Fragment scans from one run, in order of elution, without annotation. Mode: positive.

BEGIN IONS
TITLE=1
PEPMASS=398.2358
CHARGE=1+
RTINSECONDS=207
133.0145 43
160.0598 102
177.0637 89
265.2107 65
295.2818 70
297.1824 144
328.9914 129
335.2688 92
352.3108 45
353.2468 350
354.3002 46
362.2279 103
363.1726 375
366.3135 100
370.9781 108
380.1939 999
381.2017 417
383.3571 50
390.0839 118
END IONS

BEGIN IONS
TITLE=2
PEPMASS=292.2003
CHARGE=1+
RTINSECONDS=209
115.1568 67
131.0366 427
145.1743 64
169.1690 227
209.1415 646
210.1332 153
218.1875 64
229.0269 114
232.0922 44
247.2102 71
256.2322 46
257.2111 120
260.2326 60
273.3445 57
274.1980 570
275.1453 999
END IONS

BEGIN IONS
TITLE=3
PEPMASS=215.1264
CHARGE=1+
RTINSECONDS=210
74.0989 59
97.0972 999
99.1106 67
101.1312 48
113.0825 57
121.1435 168
123.0962 512
139.1238 42
155.1623 171
157.1535 113
159.0947 94
168.1771 41
169.2062 136
179.1315 107
181.1832 165
183.2103 110
187.2125 286
197.1736 765
198.1667 264
END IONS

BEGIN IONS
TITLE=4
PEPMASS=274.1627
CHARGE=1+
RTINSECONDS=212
218.1252 142
239.1297 208
256.3224 92
257.1390 999
END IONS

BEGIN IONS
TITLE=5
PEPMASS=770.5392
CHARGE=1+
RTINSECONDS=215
393.2823 92
394.3008 91
395.2359 143
504.5955 41
629.5262 43
703.4316 80
704.5931 41
710.5954 50
717.5860 86
725.4720 40
734.8311 47
735.5412 226
737.5227 48
738.3087 80
740.4083 92
752.5295 324
753.5047 999
END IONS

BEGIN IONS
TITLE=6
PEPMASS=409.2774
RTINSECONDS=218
123.0764 76
174.1869 64
292.1454 75
293.2369 196
309.2489 112
333.3140 73
361.4025 46
363.3533 60
373.3089 53
374.3827 57
391.3747 633
392.2972 999
END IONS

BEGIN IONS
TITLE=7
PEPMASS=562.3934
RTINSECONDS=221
171.1686 50
187.1726 999
376.2786 635
545.3839 110
END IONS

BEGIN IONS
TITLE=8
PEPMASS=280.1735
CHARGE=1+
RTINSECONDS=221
95.0860 147
112.9027 122
123.0796 140
137.9214 123
138.0982 126
149.0228 645
149.0587 290
149.1339 114
150.0257 999
150.0634 248
171.0003 116
190.1068 214
206.1577 122
245.2221 143
248.1258 144
250.2000 113
262.1518 134
263.2297 144
END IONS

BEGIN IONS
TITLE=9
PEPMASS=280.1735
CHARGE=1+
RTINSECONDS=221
89.0674 519
145.0747 999
149.0059 132
150.0468 109
151.0999 345
204.2448 70
205.2302 341
206.0894 796
207.0787 197
220.1088 91
222.2097 73
224.2590 62
234.2258 57
244.2861 69
245.2202 65
262.2668 675
263.1535 875
END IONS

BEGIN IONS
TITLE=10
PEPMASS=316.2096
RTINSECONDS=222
102.0900 686
123.1043 130
176.0747 143
184.1534 145
216.0807 999
239.1369 66
241.2032 44
253.2368 109
255.2616 48
260.1620 93
263.1518 47
270.1411 64
271.1830 55
280.3170 55
281.1406 156
284.1358 52
288.1848 43
298.2625 379
299.1458 675
END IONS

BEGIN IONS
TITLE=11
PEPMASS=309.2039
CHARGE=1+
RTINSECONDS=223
115.0384 279
121.1004 41
123.0796 48
133.1007 45
165.0540 91
175.1110 51
193.1215 112
195.1370 62
203.1056 45
207.1124 47
208.1159 77
221.1163 999
225.1410 46
253.1424 928
277.1791 58
291.1936 50
309.2027 532
END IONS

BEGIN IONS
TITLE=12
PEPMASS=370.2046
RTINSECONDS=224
89.0896 63
133.0613 87
177.1205 163
221.1059 55
265.1571 186
352.2400 149
353.2159 999
END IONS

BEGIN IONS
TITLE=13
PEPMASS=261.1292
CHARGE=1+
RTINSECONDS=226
135.0842 50
137.1195 41
139.1065 80
149.1467 117
151.1092 51
163.1486 85
175.1019 48
177.2139 45
187.2067 46
189.1367 41
197.2029 71
198.1707 69
201.1757 241
203.1427 198
205.1851 172
215.1817 317
217.1481 79
219.2170 122
225.1405 47
229.0966 98
233.1481 213
243.1440 999
244.2081 131
END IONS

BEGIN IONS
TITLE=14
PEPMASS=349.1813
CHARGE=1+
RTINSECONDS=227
181.0791 47
193.0713 92
207.1517 69
219.1384 60
220.9735 125
223.1516 54
233.2017 107
235.2201 128
247.2086 47
249.1565 248
261.2024 282
263.2485 84
267.1334 155
273.0385 54
275.1765 99
277.1847 57
287.2485 56
289.1892 453
291.1195 999
293.0530 114
303.2091 164
305.2290 81
307.1937 85
313.2898 53
317.1879 127
331.2493 699
332.2052 48
340.7352 59
END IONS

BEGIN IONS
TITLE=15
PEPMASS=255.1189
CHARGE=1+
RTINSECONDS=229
123.0429 570
137.0420 427
138.1840 123
172.9452 64
181.0764 999
183.1503 44
186.9973 107
195.1136 182
197.1493 117
209.1721 69
219.1893 44
223.1100 79
237.1673 560
END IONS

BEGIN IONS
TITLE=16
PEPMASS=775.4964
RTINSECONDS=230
398.2396 591
399.2429 999
400.2455 581
END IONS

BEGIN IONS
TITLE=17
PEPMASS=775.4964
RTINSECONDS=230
398.3642 608
399.2817 999
400.2206 579
END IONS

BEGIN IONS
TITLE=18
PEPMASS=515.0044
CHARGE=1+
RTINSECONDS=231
104.9916 314
186.9947 999
268.9974 457
END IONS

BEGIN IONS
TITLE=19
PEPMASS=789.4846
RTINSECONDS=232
398.2397 999
414.2346 574
END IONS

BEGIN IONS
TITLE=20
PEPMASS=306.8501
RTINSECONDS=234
164.9198 999
306.8503 300
END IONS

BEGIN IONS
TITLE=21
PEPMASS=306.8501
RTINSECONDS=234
123.1145 103
137.1044 52
179.1374 71
193.1173 285
195.1906 61
203.1671 100
207.1270 121
219.2047 182
221.1518 52
223.1718 61
225.1038 214
233.1952 225
235.2151 102
237.0555 123
245.1771 51
247.1845 874
249.1795 793
250.1839 59
251.2172 131
261.2044 277
263.2405 153
271.3074 144
274.2228 57
275.2448 119
288.2050 201
289.1935 999
290.2816 46
291.2337 47
END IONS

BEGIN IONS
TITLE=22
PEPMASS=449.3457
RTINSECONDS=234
164.9198 80
306.8502 409
376.2579 999
449.3477 230
END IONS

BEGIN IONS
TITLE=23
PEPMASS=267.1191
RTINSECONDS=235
123.1326 151
127.0983 45
136.0778 188
139.1240 81
151.1761 62
153.0692 228
161.2018 49
165.1953 67
167.0502 42
169.1711 124
179.1717 350
181.2343 59
185.0310 114
191.1348 48
193.0928 430
195.2119 42
197.1434 801
203.1829 49
207.1238 223
209.1193 677
209.9195 52
211.1192 58
221.2026 208
231.1961 213
235.2665 148
249.1686 999
250.1606 64
END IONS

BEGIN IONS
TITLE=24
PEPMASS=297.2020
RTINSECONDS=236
165.0926 42
179.1294 52
195.1021 174
196.1933 45
227.0846 999
265.2343 42
279.2109 130
END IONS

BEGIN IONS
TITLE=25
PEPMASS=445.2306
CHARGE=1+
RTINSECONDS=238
123.0412 257
128.9527 177
137.0568 214
139.0725 212
151.0737 126
164.9201 266
165.9619 79
181.0828 815
183.0617 289
195.0983 955
197.0773 143
197.1139 219
237.1451 221
239.1244 439
253.1398 999
255.1197 311
255.1557 334
297.1650 244
306.8500 114
311.1816 366
313.1606 655
313.1978 544
327.2176 86
329.1573 149
341.0156 85
359.0255 84
371.2044 952
385.2544 717
END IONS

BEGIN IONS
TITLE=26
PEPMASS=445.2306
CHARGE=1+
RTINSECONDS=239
137.1509 120
171.0904 88
181.0743 248
183.0470 79
195.0656 432
197.1675 98
237.1767 164
239.1835 164
253.1374 532
255.1555 268
269.2542 140
311.1775 353
313.2714 527
327.2631 117
329.2416 126
333.2218 206
355.0527 82
363.0362 134
371.2089 972
385.3276 737
387.3588 88
411.2757 87
413.3288 75
415.2696 167
427.3928 334
428.9336 999
436.6967 344
437.3253 157
END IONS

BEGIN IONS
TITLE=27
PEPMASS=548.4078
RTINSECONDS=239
171.1485 999
172.1521 627
173.1637 198
376.2579 108
377.2612 213
END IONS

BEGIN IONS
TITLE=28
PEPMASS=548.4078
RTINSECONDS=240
171.1472 999
172.1503 775
173.1453 624
376.3114 186
377.2842 300
531.3929 76
END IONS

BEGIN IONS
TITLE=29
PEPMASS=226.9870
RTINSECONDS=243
57.9643 47
127.1617 60
140.1750 41
167.1190 82
169.0936 591
181.1430 152
191.2389 264
195.1287 104
208.1497 322
209.1443 999
210.2437 171
END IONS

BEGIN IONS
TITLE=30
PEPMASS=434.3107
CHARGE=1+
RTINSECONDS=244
91.9577 56
98.9842 84
105.0689 109
106.0727 97
128.9529 130
137.9554 54
151.9610 61
164.9202 106
179.1737 53
334.1140 64
335.8011 68
376.2582 999
386.3210 58
434.3114 460
END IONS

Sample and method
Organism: Homo sapiens
Acquired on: LTQ Orbitrap Velos
Preparation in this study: MPLEx chloroform/methanol extraction, lipid (organic) phase analysed by LC-MS/MS on LTQ Orbitrap Velos, HSS T3 column, positive mode.
Extract: MPLEx chloroform phase (lipids)
Treatment: mock infection
Method: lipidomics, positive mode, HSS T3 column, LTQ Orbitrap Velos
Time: 12 h
Material: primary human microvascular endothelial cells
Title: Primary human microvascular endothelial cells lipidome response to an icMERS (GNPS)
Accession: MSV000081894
